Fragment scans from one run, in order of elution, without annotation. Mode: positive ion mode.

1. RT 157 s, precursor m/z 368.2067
-----
368.208[1.00]
349.162[0.06]
307.166[0.07]
306.174[0.06]
269.156[0.08]
268.154[0.15]
251.155[0.06]
250.145[0.14]
249.115[0.06]
232.134[0.09]
226.103[0.06]
223.121[0.13]
170.059[0.05]
128.071[0.06]
123.076[0.05]
123.049[0.07]
86.098[0.05]
84.082[0.06]
-----

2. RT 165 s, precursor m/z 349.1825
-----
349.183[1.00]
347.176[0.05]
331.122[0.05]
315.099[0.08]
293.172[0.05]
285.121[0.07]
267.107[0.05]
258.109[0.05]
254.080[0.11]
245.096[0.05]
221.104[0.05]
209.063[0.06]
208.079[0.08]
190.050[0.05]
180.081[0.05]
172.080[0.05]
171.065[0.05]
144.079[0.05]
129.104[0.07]
116.070[0.07]
91.056[0.07]
83.049[0.06]
-----

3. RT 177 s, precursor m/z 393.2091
-----
393.208[1.00]
333.206[0.04]
314.198[0.08]
284.223[0.07]
281.152[0.04]
269.051[0.05]
268.192[0.16]
267.095[0.05]
239.117[0.04]
225.040[0.04]
217.081[0.06]
205.095[0.04]
166.119[0.04]
152.073[0.04]
140.068[0.04]
129.102[0.06]
127.079[0.04]
120.082[0.05]
84.082[0.05]
-----

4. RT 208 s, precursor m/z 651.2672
-----
589.271[0.10]
475.167[0.06]
468.214[0.07]
450.200[0.09]
421.095[0.08]
347.124[0.08]
337.143[0.10]
322.148[0.13]
321.143[1.00]
319.128[0.16]
313.118[0.06]
305.152[0.11]
304.139[0.16]
303.135[0.54]
301.119[0.08]
287.141[0.18]
285.125[0.08]
267.112[0.07]
261.120[0.10]
148.075[0.16]
140.070[0.11]
110.071[0.07]
-----

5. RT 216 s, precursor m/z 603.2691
-----
433.175[0.05]
417.168[0.04]
416.168[0.18]
415.164[1.00]
281.091[0.04]
264.083[0.06]
263.081[0.61]
246.074[0.04]
245.070[0.37]
227.059[0.22]
-----

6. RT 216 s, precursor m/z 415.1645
-----
415.160[0.08]
413.257[0.04]
413.227[0.03]
361.172[0.03]
287.161[0.04]
281.095[0.06]
265.091[0.04]
264.083[0.06]
263.081[0.78]
246.075[0.11]
245.070[1.00]
228.063[0.11]
227.059[0.58]
225.097[0.04]
210.053[0.03]
209.050[0.22]
189.046[0.06]
181.079[0.03]
149.096[0.03]
149.059[0.03]
144.102[0.04]
123.046[0.03]
-----

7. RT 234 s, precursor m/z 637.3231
-----
637.323[0.45]
513.238[0.04]
512.240[0.16]
510.221[0.03]
470.258[0.03]
469.260[0.18]
345.177[0.22]
344.173[1.00]
343.166[0.34]
334.066[0.03]
333.065[0.30]
327.144[0.04]
325.199[0.05]
325.164[0.06]
323.146[0.04]
322.150[0.05]
321.144[0.16]
311.079[0.04]
305.148[0.20]
303.135[0.10]
287.141[0.19]
271.145[0.03]
-----

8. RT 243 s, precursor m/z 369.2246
-----
369.225[0.70]
367.209[1.00]
352.190[0.03]
349.215[0.03]
340.230[0.03]
315.202[0.03]
277.098[0.08]
259.086[0.08]
233.093[0.03]
223.060[0.04]
189.056[0.03]
177.090[0.04]
163.032[0.03]
157.016[0.03]
143.048[0.03]
135.080[0.03]
133.102[0.06]
131.050[0.03]
123.082[0.06]
112.079[0.03]
107.088[0.04]
74.059[0.03]
-----

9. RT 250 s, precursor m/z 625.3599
-----
623.033[0.24]
622.029[1.00]
593.333[0.06]
558.019[0.05]
541.009[0.03]
540.006[0.12]
477.989[0.05]
475.996[0.03]
469.253[0.02]
468.250[0.07]
413.977[0.02]
393.972[0.03]
344.172[0.03]
-----

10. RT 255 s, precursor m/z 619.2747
-----
558.017[0.34]
541.011[0.07]
540.007[1.00]
477.989[0.41]
475.996[0.21]
457.982[0.07]
455.988[0.23]
450.203[0.07]
415.976[0.11]
413.977[0.19]
393.971[0.22]
373.963[0.06]
353.954[0.04]
351.962[0.08]
333.952[0.05]
331.955[0.08]
329.961[0.05]
306.153[0.05]
305.150[0.23]
291.939[0.05]
289.942[0.08]
271.144[0.05]
-----

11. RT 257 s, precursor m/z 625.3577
-----
623.032[0.23]
622.029[1.00]
593.333[0.04]
558.017[0.04]
541.010[0.02]
540.008[0.13]
477.990[0.06]
475.994[0.03]
468.249[0.04]
455.989[0.03]
415.973[0.02]
413.977[0.02]
393.971[0.03]
-----

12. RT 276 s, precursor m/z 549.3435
-----
549.344[0.32]
426.272[0.08]
425.265[0.19]
424.261[0.12]
302.190[0.02]
301.187[0.19]
300.184[1.00]
299.176[0.45]
-----

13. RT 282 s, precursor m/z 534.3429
-----
534.342[1.00]
532.333[0.04]
489.345[0.04]
488.336[0.08]
429.251[0.04]
404.289[0.04]
355.130[0.04]
351.210[0.04]
330.165[0.04]
329.145[0.04]
323.143[0.04]
269.105[0.04]
197.089[0.03]
195.101[0.05]
193.083[0.04]
181.083[0.05]
178.096[0.04]
138.061[0.04]
137.054[0.06]
131.003[0.04]
109.065[0.05]
107.084[0.04]
-----

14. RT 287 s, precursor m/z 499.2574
-----
499.258[0.14]
497.282[0.06]
331.076[0.04]
323.140[0.04]
306.133[0.14]
305.128[1.00]
288.119[0.06]
287.118[0.58]
270.111[0.05]
269.108[0.28]
267.120[0.05]
257.106[0.03]
251.097[0.10]
239.091[0.04]
237.111[0.06]
235.129[0.05]
193.092[0.04]
181.084[0.04]
173.136[0.04]
159.119[0.04]
123.043[0.05]
119.086[0.03]
-----

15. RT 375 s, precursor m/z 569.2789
-----
569.276[1.00]
567.358[0.07]
567.255[0.17]
566.417[0.04]
541.284[0.06]
531.309[0.06]
510.267[0.04]
509.227[0.03]
498.299[0.03]
497.299[0.05]
281.137[0.03]
255.122[0.03]
251.126[0.04]
237.109[0.04]
223.098[0.04]
209.078[0.05]
197.077[0.04]
165.050[0.03]
151.074[0.03]
137.059[0.03]
123.043[0.06]
109.102[0.03]
-----

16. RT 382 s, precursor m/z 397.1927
-----
359.226[0.42]
237.101[0.42]
209.077[0.99]
143.084[0.36]
123.118[0.35]
123.082[0.54]
123.041[1.00]
119.085[0.61]
93.070[0.63]
-----

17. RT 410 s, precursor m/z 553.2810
-----
553.282[1.00]
551.369[0.03]
551.267[0.26]
535.276[0.03]
525.290[0.08]
524.275[0.09]
524.230[0.02]
523.269[0.19]
522.260[0.02]
518.329[0.02]
517.326[0.04]
495.338[0.02]
495.277[0.04]
493.292[0.02]
466.232[0.03]
465.236[0.03]
453.266[0.03]
435.234[0.02]
265.101[0.02]
253.103[0.02]
237.109[0.03]
137.057[0.03]
-----

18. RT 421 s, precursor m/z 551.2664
-----
551.265[1.00]
549.359[0.06]
547.335[0.07]
524.239[0.08]
523.275[0.09]
523.231[0.18]
522.226[0.24]
518.337[0.08]
517.326[0.20]
509.328[0.08]
509.257[0.13]
495.346[0.09]
494.300[0.05]
494.260[0.05]
493.304[0.04]
492.251[0.06]
479.284[0.05]
281.094[0.05]
223.128[0.05]
193.086[0.05]
137.059[0.07]
123.043[0.08]
-----

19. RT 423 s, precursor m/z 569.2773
-----
569.277[1.00]
567.322[0.08]
567.258[0.59]
566.246[0.25]
541.284[0.14]
523.278[0.08]
441.199[0.08]
345.232[0.10]
339.233[0.08]
297.127[0.08]
295.151[0.08]
267.119[0.09]
255.122[0.07]
237.110[0.12]
209.079[0.08]
193.083[0.12]
191.071[0.07]
181.085[0.13]
179.108[0.11]
165.090[0.10]
137.058[0.10]
123.041[0.10]
-----

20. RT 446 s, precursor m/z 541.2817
-----
541.282[1.00]
539.378[0.06]
539.287[0.05]
539.230[0.06]
538.251[0.14]
481.358[0.07]
353.192[0.07]
340.322[0.09]
295.151[0.20]
283.127[0.07]
279.119[0.06]
251.118[0.05]
237.110[0.14]
235.131[0.05]
223.093[0.10]
221.115[0.10]
195.099[0.07]
181.087[0.08]
177.087[0.08]
139.005[0.06]
123.080[0.07]
123.042[0.15]
-----

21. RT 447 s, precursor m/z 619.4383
-----
619.438[1.00]
558.015[0.25]
541.006[0.06]
540.007[0.90]
477.991[0.25]
475.997[0.14]
457.980[0.08]
455.989[0.19]
415.974[0.12]
413.977[0.14]
395.966[0.04]
393.970[0.21]
373.967[0.04]
371.968[0.04]
353.956[0.05]
351.958[0.08]
331.952[0.06]
291.938[0.04]
290.925[0.05]
289.942[0.07]
269.934[0.04]
248.981[0.05]
-----

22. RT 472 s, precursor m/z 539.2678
-----
539.266[1.00]
537.309[0.02]
495.283[0.03]
480.252[0.04]
367.209[0.03]
353.196[0.03]
295.159[0.04]
251.127[0.04]
249.106[0.03]
237.108[0.09]
223.097[0.04]
221.117[0.02]
209.079[0.05]
207.096[0.03]
195.101[0.04]
193.084[0.04]
181.086[0.03]
179.063[0.02]
177.087[0.02]
137.056[0.04]
123.042[0.10]
97.065[0.02]
-----

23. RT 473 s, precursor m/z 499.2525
-----
497.358[0.68]
497.274[0.42]
369.190[0.35]
353.192[0.34]
325.168[0.42]
323.143[0.38]
311.150[0.41]
293.134[0.34]
253.106[0.38]
251.124[0.72]
239.123[0.43]
237.109[0.63]
235.130[0.55]
209.079[0.59]
197.079[0.41]
195.099[0.51]
181.082[0.48]
165.056[0.44]
163.075[0.34]
137.059[0.51]
123.043[1.00]
121.064[0.42]
-----

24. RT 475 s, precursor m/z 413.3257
-----
413.324[1.00]
411.292[0.06]
295.093[0.05]
279.121[0.06]
223.094[0.09]
209.077[0.14]
197.078[0.07]
193.089[0.06]
181.087[0.07]
175.150[0.06]
173.133[0.05]
151.076[0.06]
147.117[0.05]
145.100[0.07]
137.058[0.08]
123.086[0.06]
123.042[0.13]
121.100[0.07]
121.063[0.08]
-----

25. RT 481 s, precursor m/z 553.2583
-----
553.257[1.00]
551.374[0.06]
551.267[0.11]
425.233[0.03]
419.179[0.09]
325.162[0.04]
311.149[0.06]
279.192[0.03]
263.131[0.03]
251.127[0.04]
237.111[0.10]
223.095[0.06]
209.118[0.03]
195.098[0.07]
193.082[0.05]
181.084[0.05]
179.106[0.06]
179.067[0.04]
165.049[0.03]
163.074[0.04]
137.055[0.05]
123.041[0.08]
-----

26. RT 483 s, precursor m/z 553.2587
-----
553.255[1.00]
551.628[0.04]
551.356[0.04]
551.271[0.09]
423.195[0.04]
419.182[0.05]
311.147[0.05]
309.176[0.04]
295.153[0.05]
283.126[0.04]
263.125[0.04]
253.098[0.04]
251.127[0.06]
237.110[0.10]
209.073[0.05]
193.083[0.08]
181.085[0.06]
179.106[0.06]
151.078[0.04]
149.059[0.04]
137.059[0.07]
123.041[0.13]
-----

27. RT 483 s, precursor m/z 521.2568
-----
521.255[1.00]
519.260[0.23]
462.239[0.07]
461.361[0.04]
335.184[0.04]
295.151[0.04]
293.136[0.04]
279.190[0.04]
277.111[0.05]
271.123[0.05]
249.112[0.04]
197.079[0.04]
193.084[0.07]
137.055[0.05]
123.043[0.09]
-----

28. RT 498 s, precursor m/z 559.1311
-----
559.132[1.00]
557.293[0.06]
557.261[0.04]
369.185[0.04]
367.210[0.05]
323.147[0.05]
311.148[0.09]
301.212[0.05]
295.152[0.09]
269.138[0.05]
268.132[0.03]
255.120[0.06]
237.110[0.07]
235.128[0.04]
225.064[0.05]
209.078[0.05]
197.077[0.07]
195.104[0.06]
181.086[0.07]
179.103[0.05]
123.043[0.13]
121.066[0.04]
-----

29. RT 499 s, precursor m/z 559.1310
-----
559.131[1.00]
557.410[0.06]
557.272[0.08]
556.285[0.08]
325.162[0.06]
311.143[0.06]
309.168[0.08]
295.149[0.06]
285.133[0.06]
269.134[0.09]
237.107[0.14]
223.095[0.10]
209.076[0.06]
207.098[0.08]
197.078[0.08]
195.099[0.06]
181.089[0.06]
175.037[0.06]
155.068[0.06]
140.067[0.07]
137.061[0.06]
123.042[0.23]
-----

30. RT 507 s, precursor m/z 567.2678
-----
565.304[0.31]
565.250[0.54]
537.246[0.27]
505.259[1.00]
495.271[0.28]
323.150[0.28]
310.312[0.26]
307.148[0.29]
307.116[0.25]
295.146[0.54]
285.132[0.27]
282.290[0.27]
271.114[0.26]
265.102[0.25]
237.110[0.45]
223.092[0.28]
197.077[0.36]
193.082[0.26]
191.065[0.29]
181.081[0.39]
163.074[0.53]
123.043[0.67]
-----

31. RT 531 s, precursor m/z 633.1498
-----
633.149[1.00]
631.335[0.09]
631.228[0.04]
385.176[0.05]
369.186[0.05]
329.242[0.05]
329.152[0.07]
327.141[0.05]
325.159[0.04]
313.163[0.04]
309.129[0.05]
295.154[0.05]
255.118[0.08]
239.125[0.04]
237.108[0.07]
223.050[0.05]
195.100[0.11]
182.089[0.04]
181.081[0.08]
139.073[0.05]
137.058[0.09]
123.041[0.09]
-----

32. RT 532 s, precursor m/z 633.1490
-----
633.149[1.00]
631.421[0.03]
631.327[0.05]
357.068[0.04]
356.080[0.03]
351.181[0.04]
329.153[0.05]
327.179[0.03]
313.161[0.03]
271.119[0.03]
269.134[0.03]
255.120[0.06]
253.137[0.03]
237.111[0.04]
223.062[0.03]
198.081[0.03]
197.080[0.05]
195.100[0.10]
183.063[0.03]
177.092[0.03]
137.056[0.06]
123.042[0.10]
-----

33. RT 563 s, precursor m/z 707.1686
-----
707.169[1.00]
705.445[0.03]
705.396[0.05]
705.359[0.03]
385.181[0.04]
369.188[0.04]
367.174[0.06]
363.179[0.03]
357.067[0.03]
355.074[0.03]
327.141[0.03]
323.147[0.04]
307.162[0.03]
295.153[0.04]
271.113[0.04]
223.066[0.04]
197.077[0.04]
195.102[0.04]
193.082[0.03]
181.086[0.06]
137.057[0.09]
123.042[0.07]
-----

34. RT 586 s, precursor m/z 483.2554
-----
483.252[0.21]
481.272[0.24]
353.195[0.20]
311.147[0.16]
295.151[0.64]
293.135[0.15]
251.125[0.28]
251.087[0.15]
237.110[1.00]
235.129[0.24]
223.094[0.22]
209.114[0.14]
209.079[0.26]
197.079[0.20]
195.098[0.35]
193.085[0.28]
181.085[0.35]
179.067[0.22]
177.089[0.21]
165.053[0.18]
137.058[0.27]
123.042[0.42]
-----

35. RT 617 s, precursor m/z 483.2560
-----
483.260[0.35]
481.269[0.21]
481.241[0.27]
351.179[0.23]
311.147[0.18]
295.151[0.58]
293.138[0.22]
277.144[0.18]
251.125[0.20]
237.111[1.00]
235.131[0.28]
223.094[0.23]
221.115[0.17]
209.114[0.18]
209.079[0.26]
195.101[0.54]
193.085[0.24]
181.083[0.48]
179.071[0.31]
177.088[0.17]
137.057[0.36]
123.042[0.57]
-----

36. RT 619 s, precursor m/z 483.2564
-----
483.257[0.26]
481.271[0.25]
481.246[0.21]
351.175[0.14]
311.147[0.17]
295.152[0.58]
251.126[0.18]
237.109[1.00]
235.130[0.23]
223.097[0.22]
209.078[0.23]
197.079[0.21]
195.099[0.23]
193.085[0.20]
181.085[0.33]
179.068[0.23]
177.090[0.15]
165.052[0.16]
163.074[0.17]
137.059[0.15]
123.041[0.60]
121.065[0.19]
-----

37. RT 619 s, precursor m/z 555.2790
-----
553.291[0.30]
369.190[0.25]
311.145[0.35]
309.128[0.21]
295.152[0.54]
255.122[0.21]
251.127[0.36]
237.110[1.00]
235.132[0.40]
226.952[0.25]
223.096[0.26]
211.094[0.27]
209.078[0.36]
197.078[0.33]
195.100[0.62]
193.085[0.43]
183.064[0.26]
181.082[0.49]
179.068[0.39]
163.072[0.22]
137.059[0.37]
123.042[0.95]
-----

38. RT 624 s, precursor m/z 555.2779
-----
555.273[0.22]
553.297[0.30]
425.219[0.18]
351.180[0.21]
311.148[0.26]
309.171[0.25]
295.150[0.50]
293.137[0.26]
255.121[0.24]
253.106[0.23]
251.123[0.26]
237.111[1.00]
235.131[0.23]
223.094[0.28]
221.115[0.19]
197.080[0.30]
195.100[0.41]
193.084[0.25]
181.085[0.48]
179.067[0.35]
137.057[0.38]
123.042[0.67]
-----

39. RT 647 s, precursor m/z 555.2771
-----
555.277[0.29]
553.296[0.32]
311.147[0.31]
309.134[0.31]
295.152[0.66]
293.135[0.28]
255.123[0.40]
251.124[0.36]
237.110[1.00]
235.130[0.37]
226.954[0.33]
216.924[0.31]
209.080[0.40]
197.078[0.36]
195.098[0.62]
193.083[0.27]
181.085[0.52]
179.068[0.31]
177.089[0.31]
158.966[0.32]
137.057[0.32]
123.042[0.98]
-----

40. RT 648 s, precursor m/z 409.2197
-----
409.218[0.52]
407.242[0.22]
407.202[0.28]
351.177[0.47]
349.194[0.25]
349.165[0.22]
295.153[0.26]
293.139[0.13]
279.156[0.13]
238.114[0.13]
237.110[1.00]
223.093[0.36]
221.116[0.21]
209.077[0.24]
195.098[0.31]
193.083[0.16]
181.084[0.47]
179.105[0.34]
179.069[0.77]
177.088[0.34]
163.074[0.14]
123.042[0.40]
-----

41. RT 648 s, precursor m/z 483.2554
-----
483.258[0.24]
481.272[0.27]
353.195[0.17]
311.144[0.13]
295.153[0.65]
293.171[0.15]
293.134[0.22]
251.127[0.28]
238.114[0.14]
237.110[1.00]
235.128[0.24]
223.093[0.29]
221.116[0.18]
209.079[0.25]
197.078[0.17]
195.099[0.48]
193.084[0.28]
181.084[0.43]
179.069[0.38]
165.053[0.15]
137.058[0.21]
123.042[0.68]
-----

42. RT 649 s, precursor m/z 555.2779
-----
555.282[0.26]
553.293[0.29]
351.179[0.27]
311.148[0.47]
307.155[0.28]
295.151[0.72]
251.127[0.30]
237.111[1.00]
235.129[0.32]
226.952[0.34]
221.114[0.30]
211.094[0.29]
209.078[0.38]
197.079[0.39]
195.099[0.59]
193.084[0.30]
181.084[0.79]
179.069[0.46]
163.072[0.25]
158.965[0.31]
137.058[0.54]
123.042[0.79]
-----

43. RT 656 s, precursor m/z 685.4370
-----
685.436[1.00]
385.183[0.03]
381.187[0.02]
369.185[0.02]
367.173[0.02]
329.156[0.04]
323.146[0.04]
311.146[0.03]
309.170[0.02]
295.153[0.03]
267.121[0.02]
255.123[0.02]
251.124[0.02]
237.109[0.04]
226.950[0.02]
216.924[0.02]
209.080[0.04]
197.079[0.04]
181.082[0.02]
137.056[0.03]
132.987[0.02]
123.040[0.04]
-----

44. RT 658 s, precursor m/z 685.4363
-----
685.436[1.00]
683.350[0.01]
385.182[0.01]
381.189[0.01]
369.189[0.02]
325.160[0.01]
323.146[0.02]
311.146[0.02]
295.152[0.02]
255.123[0.02]
253.105[0.01]
251.125[0.02]
237.110[0.02]
216.921[0.01]
209.079[0.01]
197.079[0.01]
195.099[0.01]
193.083[0.01]
181.084[0.02]
179.071[0.01]
137.058[0.02]
123.042[0.02]
-----

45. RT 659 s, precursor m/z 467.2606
-----
467.264[0.42]
465.244[0.34]
407.201[0.20]
295.152[0.76]
293.133[0.21]
255.119[0.18]
238.116[0.18]
237.110[1.00]
235.130[0.40]
223.094[0.25]
221.116[0.18]
209.078[0.25]
197.076[0.22]
195.099[0.53]
193.085[0.28]
183.063[0.17]
181.085[0.43]
179.104[0.20]
179.070[0.27]
177.089[0.30]
137.059[0.27]
123.042[0.47]
-----

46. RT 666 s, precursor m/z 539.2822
-----
539.285[0.34]
537.263[0.39]
351.176[0.35]
311.149[0.28]
307.155[0.21]
295.149[0.78]
293.135[0.35]
279.120[0.22]
251.125[0.39]
237.108[0.98]
235.131[0.48]
223.095[0.31]
209.081[0.38]
200.952[0.29]
197.080[0.22]
195.098[0.60]
193.083[0.46]
181.083[0.67]
179.067[0.42]
177.090[0.23]
137.058[0.43]
123.042[1.00]
-----

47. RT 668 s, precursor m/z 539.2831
-----
539.284[0.31]
537.271[0.33]
353.194[0.26]
351.178[0.23]
299.306[0.21]
295.153[0.62]
293.139[0.31]
291.156[0.24]
282.277[0.63]
251.125[0.46]
237.110[1.00]
235.131[0.45]
223.097[0.29]
209.077[0.25]
200.951[0.21]
195.100[0.38]
193.083[0.36]
181.084[0.55]
179.070[0.29]
177.088[0.19]
158.965[0.21]
123.042[0.38]
-----

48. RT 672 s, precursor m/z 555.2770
-----
555.281[0.23]
553.299[0.32]
553.259[0.34]
367.169[0.24]
353.195[0.30]
311.147[0.37]
309.136[0.25]
295.152[0.61]
251.125[0.48]
237.110[1.00]
235.132[0.43]
226.951[0.43]
221.114[0.28]
209.078[0.28]
197.077[0.54]
195.101[0.68]
193.086[0.39]
181.085[0.69]
179.068[0.38]
158.964[0.35]
137.057[0.39]
123.042[0.97]
-----

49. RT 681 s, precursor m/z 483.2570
-----
483.255[0.32]
481.270[0.27]
353.195[0.20]
325.165[0.14]
309.168[0.20]
295.152[0.46]
277.142[0.19]
253.140[0.15]
251.129[0.16]
237.111[1.00]
235.130[0.31]
223.095[0.24]
209.079[0.32]
197.080[0.18]
195.100[0.49]
193.083[0.23]
181.084[0.50]
179.106[0.16]
179.068[0.34]
177.090[0.18]
137.057[0.30]
123.042[0.66]
-----

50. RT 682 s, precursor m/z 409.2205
-----
409.218[0.54]
407.208[0.30]
351.176[0.28]
349.200[0.17]
349.162[0.20]
295.152[0.23]
293.136[0.12]
277.143[0.15]
237.110[1.00]
235.133[0.18]
223.094[0.25]
221.117[0.20]
209.079[0.21]
205.046[0.17]
195.103[0.16]
193.085[0.22]
181.084[0.13]
179.103[0.24]
179.069[0.71]
177.089[0.20]
163.075[0.13]
123.042[0.49]
-----

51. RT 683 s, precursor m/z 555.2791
-----
555.281[0.27]
553.298[0.23]
311.148[0.34]
309.133[0.22]
295.152[0.59]
293.135[0.20]
253.107[0.23]
251.123[0.38]
237.110[1.00]
223.096[0.30]
221.115[0.25]
216.924[0.22]
209.079[0.26]
197.079[0.36]
195.099[0.60]
193.083[0.41]
181.084[0.55]
179.066[0.35]
177.087[0.27]
158.966[0.24]
137.058[0.38]
123.043[0.70]
-----

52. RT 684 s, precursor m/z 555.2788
-----
553.290[0.18]
311.148[0.24]
309.168[0.18]
307.151[0.18]
295.151[0.45]
293.137[0.20]
253.103[0.19]
251.126[0.33]
237.110[1.00]
235.129[0.20]
226.951[0.18]
223.096[0.25]
221.117[0.18]
209.078[0.36]
197.079[0.33]
195.098[0.54]
193.082[0.29]
181.085[0.45]
179.069[0.19]
158.965[0.24]
137.057[0.24]
123.042[0.48]
-----

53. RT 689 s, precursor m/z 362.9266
-----
361.232[0.10]
361.195[0.15]
307.150[0.21]
307.117[0.17]
305.135[0.16]
303.159[0.10]
295.151[0.13]
293.135[0.09]
291.153[0.10]
277.177[0.11]
275.162[0.11]
237.108[0.15]
235.137[0.16]
235.096[0.10]
226.949[0.29]
223.095[0.16]
219.100[0.10]
195.099[0.09]
193.083[0.23]
179.067[0.17]
158.964[0.53]
90.978[1.00]
-----

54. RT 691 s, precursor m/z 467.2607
-----
467.260[0.31]
465.241[0.56]
409.220[0.23]
309.169[0.23]
295.153[0.49]
293.137[0.36]
277.143[0.21]
251.125[0.22]
237.110[1.00]
235.131[0.23]
223.094[0.52]
221.117[0.21]
209.075[0.26]
195.099[0.31]
193.085[0.30]
181.085[0.44]
179.067[0.27]
177.088[0.25]
163.073[0.28]
137.057[0.25]
123.043[0.66]
121.065[0.18]
-----

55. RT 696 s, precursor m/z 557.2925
-----
555.292[0.24]
425.215[0.25]
369.188[0.24]
311.146[0.33]
295.151[0.62]
295.114[0.23]
293.174[0.25]
293.136[0.27]
253.142[0.24]
251.125[0.41]
237.111[1.00]
209.077[0.33]
197.078[0.47]
195.098[0.73]
193.084[0.27]
181.084[0.63]
179.107[0.23]
179.068[0.48]
158.965[0.41]
137.056[0.32]
123.042[0.91]
121.062[0.27]
-----

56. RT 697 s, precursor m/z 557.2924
-----
557.289[0.28]
555.307[0.32]
555.277[0.27]
425.209[0.22]
351.179[0.23]
311.143[0.31]
295.152[0.67]
255.119[0.21]
251.126[0.28]
237.109[0.85]
235.130[0.25]
226.952[0.21]
223.094[0.29]
209.080[0.48]
197.079[0.40]
195.100[0.57]
193.084[0.25]
181.083[0.62]
179.105[0.22]
179.069[0.34]
137.059[0.36]
123.041[1.00]
-----

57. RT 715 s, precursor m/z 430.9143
-----
429.316[0.15]
375.213[0.14]
295.109[0.07]
267.121[0.09]
261.149[0.07]
237.109[0.10]
226.952[0.34]
223.093[0.08]
209.079[0.23]
207.102[0.09]
203.103[0.10]
197.077[0.14]
195.101[0.11]
181.083[0.09]
179.067[0.11]
161.018[0.08]
158.964[0.92]
156.988[0.09]
137.059[0.10]
123.080[0.10]
123.043[0.27]
90.977[1.00]
-----

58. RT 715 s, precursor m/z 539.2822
-----
539.283[0.49]
537.255[0.33]
409.219[0.25]
353.193[0.33]
351.178[0.37]
295.151[0.73]
293.134[0.27]
282.278[0.29]
277.141[0.23]
251.126[0.49]
237.110[1.00]
235.129[0.37]
223.094[0.23]
209.080[0.38]
197.080[0.30]
195.100[0.57]
193.083[0.32]
181.085[0.52]
179.068[0.41]
137.058[0.36]
132.988[0.22]
123.043[0.62]
-----

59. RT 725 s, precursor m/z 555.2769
-----
553.293[0.28]
369.189[0.27]
353.192[0.22]
323.146[0.19]
311.147[0.33]
295.151[0.48]
293.138[0.20]
267.120[0.20]
253.142[0.24]
251.128[0.23]
237.110[1.00]
235.132[0.28]
226.950[0.33]
223.095[0.30]
216.923[0.33]
197.080[0.29]
195.099[0.43]
193.085[0.31]
181.084[0.63]
179.068[0.21]
137.059[0.35]
123.042[0.46]
-----

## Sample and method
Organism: Rhinoceros unicornis
Mass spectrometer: maXis
Study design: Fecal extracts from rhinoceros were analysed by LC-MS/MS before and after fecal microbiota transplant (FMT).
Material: feces
Extract: methanol
Method: maXis C18 UHPLC positive
Title: SD Zoo - Rhino FMT - Maxis
